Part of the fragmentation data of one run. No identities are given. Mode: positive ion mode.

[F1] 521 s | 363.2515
149.0229 (100%)
321.0406 (25%)
123.0784 (24%)
322.1576 (22%)
343.1642 (21%)
121.1038 (20%)
150.0391 (20%)
179.1557 (18%)
363.2498 (18%)
242.0396 (17%)
347.1647 (17%)
347.2314 (16%)
361.2356 (15%)
361.1638 (15%)
191.1478 (14%)
135.0814 (13%)
158.9592 (13%)
346.0532 (11%)

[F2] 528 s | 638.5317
638.5341 (100%)
151.1467 (19%)
295.1941 (15%)
247.1002 (11%)
197.1316 (9%)
285.2783 (9%)
91.0548 (7%)
280.8994 (7%)
193.1593 (7%)
354.2907 (7%)
215.1455 (7%)
137.1408 (7%)
561.4585 (6%)
162.1050 (6%)
296.1799 (6%)
444.3917 (6%)
515.4868 (6%)
600.4410 (6%)

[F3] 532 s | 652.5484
652.5516 (100%)
309.2078 (16%)
650.5368 (10%)
207.1742 (10%)
163.1468 (9%)
157.0518 (8%)
396.3115 (8%)
267.1624 (8%)
233.1894 (8%)
351.2216 (8%)
109.1018 (8%)
387.1631 (7%)
325.2222 (7%)
189.1649 (7%)
341.1722 (7%)
144.0978 (7%)
165.1621 (7%)
185.0667 (7%)

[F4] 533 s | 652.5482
652.5504 (100%)
207.1758 (17%)
310.1970 (11%)
165.1622 (10%)
309.2050 (10%)
144.0990 (9%)
189.1640 (9%)
650.5251 (8%)
111.0827 (8%)
95.0851 (6%)
404.9207 (6%)
649.4349 (6%)
247.2406 (6%)
267.2644 (6%)
368.2728 (6%)
182.0896 (6%)
137.0969 (5%)
566.3033 (5%)

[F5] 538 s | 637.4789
297.2053 (100%)
285.2777 (37%)
298.2117 (28%)
195.1726 (27%)
144.1016 (22%)
121.0996 (22%)
267.2672 (22%)
177.1621 (16%)
359.2493 (15%)
227.1216 (14%)
97.1018 (14%)
210.0764 (13%)
109.0976 (13%)
226.9509 (12%)
245.2395 (12%)
283.1959 (11%)
107.0868 (11%)
149.1349 (11%)

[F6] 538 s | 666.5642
666.5660 (100%)
293.2869 (18%)
109.1021 (18%)
604.4547 (16%)
605.4557 (16%)
216.9155 (11%)
214.1866 (11%)
338.1948 (11%)
135.1279 (10%)
144.1024 (10%)
298.2116 (10%)
334.3047 (10%)
297.2069 (9%)
177.1585 (9%)
664.4353 (9%)
200.9531 (9%)
500.7665 (9%)
157.1246 (8%)

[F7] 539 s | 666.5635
666.5707 (100%)
297.2068 (24%)
298.2090 (19%)
329.2377 (15%)
366.1888 (13%)
614.4496 (12%)
324.9644 (11%)
335.1163 (11%)
386.2206 (11%)
332.9013 (10%)
336.9184 (9%)
334.3408 (9%)
379.3329 (9%)
397.2215 (9%)
139.0774 (9%)
555.3406 (9%)
299.2101 (9%)
394.8826 (9%)

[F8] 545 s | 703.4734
703.4788 (100%)
226.9485 (23%)
438.5056 (19%)
174.0701 (14%)
647.4750 (14%)
447.3124 (13%)
294.9506 (13%)
184.0712 (13%)
228.9606 (13%)
418.3098 (12%)
638.4322 (12%)
700.3630 (12%)
105.0658 (11%)
437.3135 (11%)
439.5201 (11%)
182.0819 (11%)
172.1168 (11%)
200.9557 (11%)

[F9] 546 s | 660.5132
518.4922 (100%)
262.2523 (51%)
500.4781 (50%)
519.4959 (48%)
501.4836 (14%)
263.2534 (12%)
280.2599 (10%)
520.4954 (8%)
598.4611 (7%)
264.2570 (6%)
599.4528 (6%)
502.4888 (6%)
603.4736 (4%)
522.4998 (4%)
281.2647 (4%)
256.2628 (4%)
119.0884 (3%)
142.0254 (3%)

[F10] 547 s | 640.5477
640.5459 (100%)
297.2058 (37%)
638.4636 (13%)
638.5944 (12%)
637.1894 (12%)
280.1556 (11%)
200.9525 (11%)
262.2446 (11%)
386.1924 (10%)
457.2829 (10%)
111.0793 (10%)
500.4839 (10%)
580.8477 (10%)
383.3193 (10%)
299.2060 (10%)
501.4867 (9%)
184.8890 (9%)
216.1593 (9%)

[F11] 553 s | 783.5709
393.2977 (100%)
413.2647 (49%)
394.2993 (21%)
184.0726 (18%)
414.2689 (16%)

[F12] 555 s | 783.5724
393.2964 (100%)
184.0726 (66%)
413.2655 (63%)
394.3002 (32%)
414.2733 (12%)
395.3028 (11%)
443.3187 (7%)
724.3063 (6%)
436.1571 (6%)
764.5500 (6%)
301.1512 (6%)
302.1466 (6%)
378.9142 (5%)
393.3528 (5%)
409.2952 (5%)
173.0789 (5%)
434.3344 (5%)
281.1830 (4%)

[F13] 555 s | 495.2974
495.3010 (100%)
493.3633 (17%)
360.1396 (16%)
242.9539 (14%)
132.9871 (14%)
309.1678 (14%)
444.8029 (14%)
315.1487 (13%)
158.9633 (12%)
276.1367 (12%)
276.8019 (12%)
493.3046 (11%)
354.8154 (11%)
493.2263 (10%)
249.1567 (10%)
268.2960 (10%)
427.2834 (10%)
237.1602 (10%)

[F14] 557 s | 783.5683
184.0746 (100%)
393.2975 (66%)
413.2659 (44%)
394.3011 (32%)
780.5618 (20%)
185.0786 (15%)
175.9562 (14%)
161.0580 (12%)
206.8956 (12%)
301.1414 (11%)
408.2608 (10%)
200.9500 (10%)
695.4640 (10%)
242.9405 (9%)
304.2402 (9%)
514.7878 (9%)
674.8568 (9%)
691.7479 (9%)

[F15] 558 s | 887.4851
819.5053 (100%)
820.5040 (56%)
226.9539 (28%)
821.5231 (23%)
517.2861 (16%)
200.9564 (13%)
378.9227 (13%)
354.8948 (11%)
565.2668 (11%)
411.8717 (11%)
546.8386 (11%)
424.2332 (10%)
463.8790 (10%)
583.2874 (10%)
583.3273 (10%)
275.8992 (9%)
121.0909 (9%)
556.4252 (9%)

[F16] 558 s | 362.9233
158.9635 (100%)
361.3120 (41%)
233.1962 (38%)
321.2445 (37%)
157.0972 (37%)
175.1459 (37%)
226.9504 (35%)
294.9331 (35%)
192.1124 (31%)
149.0246 (29%)
336.2398 (29%)
361.2460 (29%)
361.1501 (28%)
267.2247 (27%)
90.9847 (26%)
98.0731 (24%)
158.9987 (24%)
281.7144 (23%)

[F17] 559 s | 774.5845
774.5887 (100%)
226.9520 (19%)
158.9733 (9%)
104.1051 (8%)
436.8638 (8%)
208.0015 (8%)
444.7776 (8%)
415.8912 (8%)
505.3391 (8%)
200.9556 (8%)
336.9317 (8%)
393.3034 (8%)
179.1078 (7%)
416.8698 (7%)
737.5038 (7%)
427.2751 (7%)
184.0740 (7%)
657.9432 (7%)

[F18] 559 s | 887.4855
819.4991 (100%)
820.5090 (48%)
430.9111 (17%)
821.5011 (17%)
172.1141 (14%)
226.9464 (14%)
217.9217 (13%)
514.8770 (12%)
270.9774 (12%)
408.9639 (12%)
822.5481 (12%)
216.9152 (12%)
818.5952 (12%)
447.8805 (11%)
294.9291 (11%)
393.2884 (11%)
412.8812 (11%)
485.7850 (11%)

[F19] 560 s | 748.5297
748.5292 (100%)
184.0690 (32%)
137.1315 (21%)
275.9085 (18%)
336.9203 (18%)
393.3042 (16%)
404.9092 (14%)
120.9855 (14%)
187.0864 (14%)
359.1696 (14%)
216.9240 (13%)
379.9259 (13%)
308.8913 (12%)
679.4436 (12%)
381.2833 (11%)
492.8638 (11%)
375.3084 (10%)
430.9235 (10%)

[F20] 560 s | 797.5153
184.0733 (100%)
333.2407 (68%)
739.5095 (30%)
360.2542 (29%)
794.4924 (29%)
226.9512 (26%)
737.5122 (24%)
119.0842 (21%)
736.8338 (20%)
414.2572 (19%)
460.8739 (19%)
285.2214 (19%)
427.2833 (18%)
407.2713 (18%)
259.1661 (17%)
738.4989 (17%)
465.3493 (17%)
793.4968 (17%)

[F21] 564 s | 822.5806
763.5079 (100%)
764.5204 (53%)
184.0731 (31%)
819.5080 (29%)
226.9501 (24%)
818.5689 (23%)
819.5735 (23%)
310.9304 (22%)
820.5157 (21%)
158.9682 (17%)
765.5184 (16%)
463.3809 (14%)
446.9124 (14%)
326.9835 (13%)
615.3617 (13%)
645.4708 (13%)
793.4588 (13%)
319.2815 (12%)

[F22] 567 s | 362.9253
158.9640 (100%)
226.9532 (83%)
361.2462 (50%)
239.0890 (26%)
308.2275 (26%)
170.1877 (24%)
265.2149 (23%)
341.2428 (23%)
361.0205 (22%)
133.1043 (22%)
111.1194 (20%)
289.2427 (17%)
361.1566 (17%)
148.1148 (16%)
290.2149 (15%)
305.2126 (14%)
169.0964 (14%)
257.1487 (11%)

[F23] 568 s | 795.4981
795.5012 (100%)
184.0739 (26%)
517.2780 (24%)
185.0776 (23%)
737.4799 (16%)
352.9063 (14%)
226.9553 (14%)
428.8277 (13%)
379.9146 (13%)
456.8798 (12%)
462.8674 (12%)
793.3249 (11%)
793.4160 (11%)
739.5164 (11%)
410.8500 (11%)
302.9083 (11%)
325.1295 (11%)
750.8398 (11%)

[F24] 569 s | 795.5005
795.5025 (100%)
184.0718 (56%)
232.8983 (21%)
403.2815 (18%)
226.9505 (17%)
430.9199 (17%)
306.8873 (16%)
376.8333 (15%)
466.5485 (15%)
591.8392 (15%)
185.0696 (15%)
692.8574 (15%)
375.2510 (14%)
370.7847 (14%)
558.9673 (14%)
437.1927 (14%)
456.8289 (14%)
434.3722 (14%)

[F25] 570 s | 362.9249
179.1412 (100%)
158.9619 (78%)
331.2672 (67%)
307.2246 (51%)
123.0808 (43%)
191.1441 (39%)
205.1586 (37%)
151.0795 (36%)
175.1141 (36%)
289.2427 (36%)
361.2463 (33%)
291.1853 (32%)
203.0518 (30%)
226.9495 (30%)
133.0239 (28%)
227.9500 (28%)
97.0626 (27%)
178.1292 (27%)

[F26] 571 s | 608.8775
200.9527 (100%)
299.1138 (26%)
223.0668 (22%)
460.1526 (22%)
379.2749 (21%)
195.0639 (20%)
515.4150 (19%)
179.1080 (19%)
201.1675 (19%)
336.9277 (18%)
497.2880 (18%)
282.2856 (18%)
333.2791 (17%)
301.1376 (17%)
313.1947 (17%)
236.1776 (16%)
113.1044 (16%)
203.1709 (16%)

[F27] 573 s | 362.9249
158.9636 (100%)
361.2372 (65%)
226.9533 (41%)
251.0481 (34%)
361.1751 (27%)
122.9794 (26%)
177.1661 (25%)
179.1406 (25%)
263.1896 (22%)
307.2255 (21%)
159.9735 (20%)
361.2797 (20%)
219.9358 (19%)
227.9480 (19%)
331.2691 (19%)
305.2332 (18%)
165.1215 (17%)
266.7660 (17%)

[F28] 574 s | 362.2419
362.2413 (100%)
109.0623 (26%)
158.9640 (18%)
143.0670 (15%)
360.3695 (14%)
123.0805 (14%)
232.0571 (12%)
323.1367 (12%)
346.1897 (12%)
160.9035 (10%)
319.1886 (10%)
347.1754 (10%)
203.1761 (9%)
163.1326 (9%)
230.0726 (9%)
122.9745 (8%)
207.1210 (8%)

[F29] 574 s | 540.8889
200.9518 (100%)
252.8832 (15%)
244.8525 (14%)
107.9657 (13%)
211.0577 (13%)
224.9308 (13%)
539.2777 (13%)
226.9493 (13%)
359.8744 (13%)
268.9283 (13%)
391.1320 (13%)
132.9893 (12%)
168.1088 (12%)
538.4042 (12%)
201.9496 (11%)
297.0927 (11%)
336.9358 (10%)
363.1743 (10%)

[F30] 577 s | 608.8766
200.9529 (100%)
201.9582 (22%)
158.9706 (21%)
216.9267 (19%)
235.9478 (18%)
543.2733 (18%)
320.8477 (17%)
276.2690 (17%)
155.9589 (16%)
576.8643 (16%)
233.9133 (16%)
393.2802 (16%)
226.9499 (15%)
605.3954 (15%)
336.0093 (15%)
474.2347 (14%)
202.9635 (14%)
337.8719 (14%)

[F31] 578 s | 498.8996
158.9641 (100%)
226.9506 (26%)
313.0326 (15%)
159.9635 (14%)
228.9515 (14%)
294.9498 (11%)
345.2726 (11%)
257.1071 (10%)
212.9096 (10%)
200.9557 (8%)
212.2394 (8%)
270.2784 (8%)
411.1968 (8%)
497.2212 (7%)

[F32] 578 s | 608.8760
200.9527 (100%)
158.9638 (23%)
336.9229 (23%)
268.9371 (22%)
404.9175 (16%)
555.4718 (16%)
132.9894 (16%)
354.3321 (16%)
232.9163 (15%)
584.7211 (14%)
462.8630 (14%)
350.8381 (13%)
436.8724 (13%)
483.3408 (12%)
184.8908 (12%)
306.2146 (12%)
576.8699 (12%)
226.9521 (12%)

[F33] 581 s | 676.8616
200.9519 (100%)
336.9214 (21%)
226.9511 (18%)
201.9499 (17%)
404.9152 (16%)
466.5436 (15%)
203.0714 (12%)
158.9664 (12%)
369.3295 (11%)
298.9964 (11%)
268.9384 (11%)
673.5066 (10%)
393.3024 (10%)
268.9613 (10%)
430.9235 (10%)
296.9558 (9%)
195.1026 (9%)
441.2967 (9%)

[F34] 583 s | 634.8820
226.9526 (100%)
158.9654 (39%)
362.9211 (28%)
434.8866 (24%)
632.4359 (18%)
227.9603 (16%)
216.9476 (16%)
633.1413 (16%)
262.9445 (15%)
159.9636 (15%)
389.2303 (15%)
200.9547 (14%)
362.8529 (14%)
291.2328 (13%)
394.3157 (13%)
250.1505 (13%)
366.8672 (13%)
315.9160 (12%)

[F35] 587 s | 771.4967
771.5055 (100%)
362.9246 (26%)
158.9611 (20%)
226.9552 (20%)
294.9416 (15%)
184.0667 (14%)
184.0856 (14%)
362.8495 (13%)
285.2461 (13%)
469.2758 (13%)
459.2571 (13%)
624.7589 (13%)
366.9019 (12%)
385.2206 (12%)
506.8804 (12%)
200.9476 (12%)
216.9274 (12%)
280.9018 (12%)

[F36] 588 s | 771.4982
771.4972 (100%)
226.9544 (37%)
362.9272 (34%)
346.8721 (16%)
492.5418 (16%)
287.2559 (16%)
184.0708 (14%)
430.8423 (14%)
544.2628 (14%)
566.8032 (13%)
636.8896 (13%)
388.8456 (13%)
731.5339 (12%)
469.2763 (12%)
765.5567 (12%)
257.0625 (12%)
609.7821 (12%)
321.1728 (12%)

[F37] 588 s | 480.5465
480.5500 (100%)
138.0303 (16%)
189.0078 (15%)
478.5398 (15%)
245.0369 (14%)
250.1190 (12%)
365.2679 (12%)
226.9445 (12%)
289.1817 (12%)
190.9142 (12%)
290.1199 (12%)
361.3078 (11%)
227.8658 (11%)
275.9055 (11%)
432.3710 (11%)
352.8242 (10%)
291.8988 (9%)
229.9042 (9%)

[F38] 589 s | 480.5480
480.5471 (100%)
279.2004 (9%)
369.7841 (9%)
242.2868 (8%)
192.0786 (8%)
478.4083 (8%)
175.1373 (7%)
478.2820 (7%)
238.2121 (7%)
256.2970 (7%)
461.2492 (7%)
279.1572 (7%)
393.2720 (7%)
270.3105 (6%)
221.1413 (6%)
104.1069 (6%)
214.2470 (5%)
372.1453 (5%)

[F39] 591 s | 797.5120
797.5190 (100%)
184.0711 (40%)
336.9262 (31%)
158.9658 (30%)
392.8661 (28%)
226.9537 (27%)
404.9274 (26%)
174.9400 (20%)
327.9125 (20%)
185.0855 (18%)
216.0688 (18%)
627.2423 (18%)
731.5059 (18%)
210.0991 (17%)
497.4041 (17%)
650.8615 (17%)
738.5068 (17%)
526.8628 (16%)

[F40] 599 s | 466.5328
466.5340 (100%)
242.2968 (8%)
347.1946 (7%)
434.2476 (6%)
373.1259 (5%)
176.9941 (5%)
235.8626 (5%)
107.9659 (4%)
294.3247 (4%)
463.6726 (4%)
123.9344 (3%)
448.2684 (3%)

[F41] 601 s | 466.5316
466.5351 (100%)
239.0984 (10%)
319.1860 (10%)
350.1753 (8%)
323.1734 (8%)
464.5177 (8%)
464.3086 (7%)
109.1001 (7%)
213.0057 (7%)
311.1169 (7%)
464.7794 (6%)
107.9681 (6%)
129.9864 (6%)
242.2924 (5%)
365.1731 (5%)
312.1357 (4%)
209.0739 (4%)
463.1333 (3%)

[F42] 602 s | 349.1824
349.1840 (100%)
216.9214 (19%)
308.2277 (18%)
347.1505 (16%)
120.0855 (15%)
115.0536 (15%)
159.0564 (14%)
256.2561 (14%)
126.0617 (14%)
330.2020 (14%)
164.1362 (11%)
309.2383 (10%)

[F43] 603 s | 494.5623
494.5652 (100%)
492.5491 (25%)
219.0429 (9%)
248.1340 (8%)
158.9655 (7%)
107.9660 (7%)
135.0041 (6%)
223.9238 (6%)
366.2768 (6%)
291.1414 (6%)
325.2124 (6%)
425.2051 (6%)
439.3014 (6%)
288.9180 (6%)
293.1789 (6%)
409.2585 (5%)
291.0361 (5%)
433.3361 (5%)

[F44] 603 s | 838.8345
226.9522 (100%)
430.9142 (73%)
362.9264 (66%)
294.9362 (52%)
158.9637 (34%)
773.5265 (30%)
216.9185 (27%)
401.1544 (26%)
624.9083 (26%)
177.1135 (25%)
200.9599 (25%)
369.8888 (25%)
763.7963 (25%)
416.8584 (24%)
306.8944 (24%)
632.7884 (24%)
393.3139 (23%)
135.0007 (23%)

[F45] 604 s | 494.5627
494.5648 (100%)
492.5529 (17%)
124.1006 (6%)
121.0644 (6%)
266.8832 (6%)
207.0985 (6%)
441.1423 (6%)
175.1008 (5%)
246.0315 (5%)
407.2756 (5%)
120.0876 (5%)
158.9644 (5%)
381.2656 (5%)
218.9218 (4%)
235.1357 (4%)
239.1166 (4%)
429.2893 (4%)
309.8086 (4%)

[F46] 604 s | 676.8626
200.9517 (100%)
336.9229 (39%)
368.8824 (21%)
226.9496 (19%)
173.0816 (18%)
243.9476 (18%)
253.1116 (17%)
183.0580 (16%)
461.2331 (16%)
654.7061 (16%)
184.0745 (15%)
320.8718 (15%)
254.9926 (15%)
305.9535 (14%)
268.9407 (14%)
335.8745 (14%)
388.8494 (13%)
436.8891 (13%)

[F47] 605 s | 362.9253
158.9640 (100%)
106.0718 (21%)
243.0657 (18%)
237.0837 (16%)
318.2123 (16%)
361.1225 (16%)
230.0671 (15%)
256.0839 (15%)
100.9356 (14%)
225.1134 (14%)
232.0561 (14%)
361.1678 (12%)
268.9942 (10%)
330.3174 (9%)

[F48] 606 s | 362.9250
158.9648 (100%)
179.1462 (52%)
90.9738 (52%)
230.0600 (44%)
232.0637 (43%)
307.1452 (35%)
348.1929 (29%)
361.1641 (28%)
114.1247 (28%)
162.1356 (27%)
132.9871 (27%)
150.1294 (24%)
275.1985 (24%)
179.0653 (22%)
361.2266 (22%)
275.1622 (21%)
207.0614 (18%)
193.8400 (15%)

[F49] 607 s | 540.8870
200.9512 (100%)
226.9481 (26%)
250.9506 (16%)
336.9354 (16%)
256.1635 (15%)
296.3186 (15%)
265.9588 (14%)
451.1594 (14%)
538.5951 (14%)
107.9638 (14%)
201.9586 (14%)
263.1252 (14%)
121.1082 (13%)
410.2814 (13%)
537.6115 (13%)
158.9606 (12%)
268.9355 (11%)
498.0826 (11%)

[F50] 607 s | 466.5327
466.5330 (100%)
427.2426 (10%)
125.9789 (10%)
123.0366 (10%)
375.2895 (10%)
129.9901 (10%)
192.0791 (9%)
295.1516 (9%)
203.0574 (8%)
464.2883 (8%)
389.2695 (7%)
406.3967 (7%)
270.3145 (7%)
107.9648 (7%)
123.9367 (7%)
135.0052 (7%)
121.1039 (6%)
385.3803 (6%)

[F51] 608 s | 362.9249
158.9628 (100%)
226.9502 (32%)
191.0215 (19%)
193.0817 (17%)
295.1175 (15%)
179.1412 (15%)
242.0585 (15%)
361.3080 (14%)
90.9752 (13%)
277.2162 (13%)
303.0470 (13%)
152.1479 (13%)
135.1162 (12%)
293.1277 (12%)
232.0592 (12%)
338.1288 (12%)
351.2075 (10%)
361.2449 (10%)

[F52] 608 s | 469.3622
467.5327 (100%)
466.5298 (56%)
200.9501 (26%)
469.3562 (25%)
231.1038 (24%)
341.2061 (22%)
171.0013 (20%)
266.9874 (19%)
243.2893 (19%)
252.8838 (17%)
369.2573 (15%)
103.0133 (14%)
165.0501 (13%)
188.0597 (12%)
401.2538 (12%)
231.1340 (12%)
265.9673 (11%)
240.2722 (10%)

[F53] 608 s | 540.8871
200.9505 (100%)
227.9500 (20%)
538.8537 (18%)
303.1544 (15%)
378.9069 (15%)
252.8712 (15%)
192.0681 (14%)
313.0081 (14%)
371.1566 (14%)
135.0006 (13%)
253.8721 (12%)
260.0867 (12%)
479.3025 (12%)
173.0712 (11%)
469.3770 (11%)
241.1212 (11%)
359.8795 (11%)
538.3549 (11%)

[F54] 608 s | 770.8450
226.9537 (100%)
362.9237 (42%)
430.9140 (27%)
294.9375 (26%)
767.4763 (24%)
498.9048 (22%)
242.9231 (20%)
173.0215 (18%)
327.1279 (18%)
413.3347 (16%)
200.9502 (16%)
291.9091 (16%)
566.8904 (16%)
394.2683 (15%)
729.4686 (15%)
184.0737 (15%)
463.8829 (14%)
482.3004 (14%)

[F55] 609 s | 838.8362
393.2982 (100%)
430.9135 (65%)
226.9533 (58%)
566.8948 (58%)
394.2989 (53%)
498.9052 (49%)
767.4794 (32%)
243.9437 (27%)
495.5809 (25%)
469.3586 (25%)
569.8511 (24%)
227.9573 (20%)
362.9285 (20%)
395.2014 (18%)
395.3054 (18%)
634.8736 (18%)
486.3165 (18%)
496.0905 (18%)

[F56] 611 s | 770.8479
226.9523 (100%)
362.9284 (53%)
158.9632 (35%)
294.9504 (33%)
498.8163 (25%)
457.9094 (22%)
430.9043 (21%)
371.2481 (21%)
323.1443 (20%)
296.3046 (18%)
766.7733 (18%)
194.2030 (18%)
709.5247 (18%)
184.0779 (17%)
711.4980 (16%)
155.0978 (16%)
205.0472 (16%)
341.0439 (16%)

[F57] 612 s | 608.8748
200.9524 (100%)
154.0615 (14%)
283.2599 (14%)
378.9113 (13%)
237.1486 (13%)
335.8169 (13%)
234.1242 (12%)
323.1309 (12%)
181.0846 (12%)
231.0587 (12%)
303.2311 (12%)
268.9421 (11%)
338.0049 (11%)
218.9194 (11%)
249.1730 (11%)
568.4610 (11%)
150.1294 (10%)
241.9722 (10%)

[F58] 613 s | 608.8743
200.9521 (100%)
299.0656 (13%)
336.9880 (13%)
201.9445 (12%)
438.2298 (12%)
336.9257 (12%)
268.9352 (11%)
477.2047 (11%)
474.3705 (10%)
283.2698 (10%)
184.0773 (10%)
604.3934 (10%)
156.0611 (9%)
337.9418 (9%)
360.7785 (9%)
605.3772 (9%)
158.9650 (9%)
272.8596 (9%)

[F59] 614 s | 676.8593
200.9526 (100%)
336.9272 (45%)
226.9493 (33%)
268.9402 (26%)
607.3486 (16%)
393.2652 (15%)
291.1528 (15%)
362.1823 (15%)
270.9739 (15%)
158.9660 (14%)
321.1266 (14%)
673.5291 (14%)
577.4823 (13%)
265.9576 (13%)
538.2256 (13%)
337.9326 (12%)
269.9907 (12%)
353.2206 (12%)

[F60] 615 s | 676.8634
200.9507 (100%)
336.9261 (57%)
232.9187 (21%)
404.9004 (20%)
150.1265 (18%)
489.8850 (17%)
266.9900 (16%)
655.5448 (14%)
197.0752 (14%)
336.8554 (14%)
473.8398 (13%)
307.2176 (13%)
503.3581 (13%)
218.9212 (12%)
310.9192 (12%)
269.1011 (12%)
337.9740 (12%)
411.1957 (12%)

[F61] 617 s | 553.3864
313.1803 (100%)
314.1844 (34%)
263.2008 (33%)
312.1734 (29%)
226.9508 (26%)
551.3620 (24%)
406.8250 (19%)
200.9440 (17%)
315.1758 (17%)
469.2204 (17%)
421.0976 (15%)
129.9815 (15%)
548.8069 (14%)
226.8720 (14%)
541.8035 (14%)
351.1692 (13%)
264.2557 (13%)
469.3239 (12%)

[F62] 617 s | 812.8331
336.9256 (100%)
184.0706 (89%)
404.9149 (73%)
226.9511 (53%)
200.9491 (52%)
150.1285 (48%)
472.8935 (38%)
755.4906 (38%)
291.1641 (24%)
466.1303 (23%)
684.8066 (22%)
243.9440 (21%)
608.4986 (21%)
223.0899 (20%)
540.9075 (20%)
109.0976 (19%)
473.9180 (19%)
360.8607 (19%)

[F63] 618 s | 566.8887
158.9613 (100%)
226.9516 (93%)
90.9750 (16%)
282.2765 (13%)
280.8893 (12%)
294.9291 (12%)
136.1080 (12%)
216.9240 (12%)
227.9497 (11%)
531.3629 (11%)
505.4107 (10%)
292.9024 (9%)
565.3460 (9%)
235.1325 (9%)
434.8902 (9%)
199.1288 (9%)
200.9500 (9%)
294.8812 (9%)

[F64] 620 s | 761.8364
226.9555 (100%)
200.9509 (57%)
184.0692 (49%)
216.9214 (49%)
494.5627 (44%)
158.9628 (43%)
472.9169 (32%)
489.8955 (29%)
294.9352 (27%)
336.9222 (25%)
496.5605 (23%)
695.3951 (23%)
352.8961 (22%)
378.9124 (21%)
504.8657 (21%)
430.9149 (19%)
285.9353 (18%)
404.9138 (18%)

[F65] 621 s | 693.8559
226.9512 (100%)
200.9523 (52%)
352.8981 (30%)
216.9210 (24%)
218.9250 (22%)
336.9290 (20%)
127.0804 (18%)
566.8054 (16%)
493.1518 (16%)
546.8663 (16%)
420.8733 (15%)
496.8623 (14%)
268.9324 (14%)
338.9711 (13%)
353.9176 (12%)
489.9001 (12%)
374.3073 (12%)
277.2130 (12%)

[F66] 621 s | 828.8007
226.9522 (100%)
294.9424 (32%)
430.9167 (28%)
418.8599 (21%)
216.9184 (21%)
554.3848 (21%)
493.1297 (20%)
353.9054 (19%)
150.1319 (19%)
691.4545 (18%)
129.9887 (18%)
200.9499 (18%)
469.3685 (17%)
184.0733 (16%)
365.9302 (16%)
423.9174 (16%)
826.5817 (16%)
472.9018 (16%)

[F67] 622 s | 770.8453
226.9518 (100%)
362.9272 (43%)
701.4410 (29%)
107.9639 (22%)
669.9489 (21%)
582.7937 (19%)
319.2323 (18%)
184.0747 (17%)
311.1204 (17%)
364.9184 (17%)
768.5116 (16%)
566.8293 (16%)
624.8834 (16%)
310.9309 (16%)
251.1116 (15%)
498.1514 (15%)
413.8813 (15%)
294.9373 (14%)

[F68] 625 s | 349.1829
349.1825 (100%)
303.1471 (24%)
198.8846 (23%)
179.1477 (19%)
347.2166 (16%)
150.1195 (14%)
232.0638 (13%)
277.1860 (13%)
240.0498 (11%)

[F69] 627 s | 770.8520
226.9527 (100%)
362.9252 (71%)
431.9330 (25%)
430.9163 (25%)
294.9398 (25%)
319.1506 (20%)
545.4619 (17%)
227.9552 (16%)
301.2104 (16%)
522.7700 (16%)
281.9482 (15%)
331.2299 (15%)
472.9152 (15%)
158.9661 (15%)
629.8733 (15%)
567.9006 (14%)
440.9799 (14%)
646.9038 (14%)

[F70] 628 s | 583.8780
226.9483 (100%)
158.9641 (99%)
243.9355 (22%)
405.2816 (20%)
161.0198 (20%)
200.9527 (18%)
461.2925 (18%)
216.9298 (17%)
175.9629 (17%)
224.8802 (17%)
242.9320 (17%)
244.8372 (16%)
107.9685 (16%)
129.9839 (15%)
331.1060 (15%)
135.0004 (14%)
294.9409 (14%)
381.3041 (14%)

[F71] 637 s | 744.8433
200.9505 (100%)
336.9246 (59%)
404.9136 (31%)
135.0065 (30%)
216.9240 (29%)
226.9496 (26%)
268.9434 (25%)
125.1003 (20%)
374.3453 (19%)
158.9708 (19%)
476.8999 (17%)
454.8824 (16%)
719.8709 (16%)
491.2879 (16%)
513.8165 (15%)
701.4902 (15%)
438.8837 (15%)
609.4525 (15%)

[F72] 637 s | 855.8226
226.9524 (100%)
294.9386 (49%)
446.9016 (35%)
447.8991 (35%)
243.9454 (34%)
584.8846 (22%)
378.9147 (22%)
582.8580 (22%)
430.9161 (20%)
265.9573 (20%)
362.9168 (19%)
336.9366 (18%)
547.8433 (18%)
595.1472 (16%)
184.0663 (15%)
310.9480 (15%)
158.9650 (14%)
463.8867 (14%)

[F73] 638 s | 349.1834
349.1814 (100%)
129.9907 (25%)
150.1267 (19%)
163.0667 (17%)
231.0610 (16%)
175.1138 (15%)
277.1328 (15%)
171.0478 (14%)
267.0650 (14%)
275.0331 (13%)
202.0856 (12%)
240.0527 (11%)
293.1407 (11%)
162.1024 (11%)
335.1450 (11%)
231.1124 (10%)
152.1354 (10%)
226.7763 (8%)

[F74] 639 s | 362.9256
158.9609 (100%)
90.9759 (49%)
145.1005 (35%)
150.1321 (35%)
179.1375 (32%)
361.1873 (32%)
135.1048 (31%)
230.0626 (30%)
345.2067 (30%)
247.1977 (28%)
134.0958 (28%)
226.9598 (28%)
242.2384 (26%)
344.2423 (26%)
361.3651 (26%)
212.0516 (25%)
191.1097 (24%)
182.8968 (22%)

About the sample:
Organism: Acropora yongei
Instrument: maXis
Study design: Acropora yongei corals were examined for changes in platelet-activating factor (PAF) and related lipids under tissue growth, shading versus higher UV light, and competitive interactions.
Run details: material: coral tissue extract; method: C18 UPLC, positive ESI, maXis Q-TOF; extract: 70% methanol
Title: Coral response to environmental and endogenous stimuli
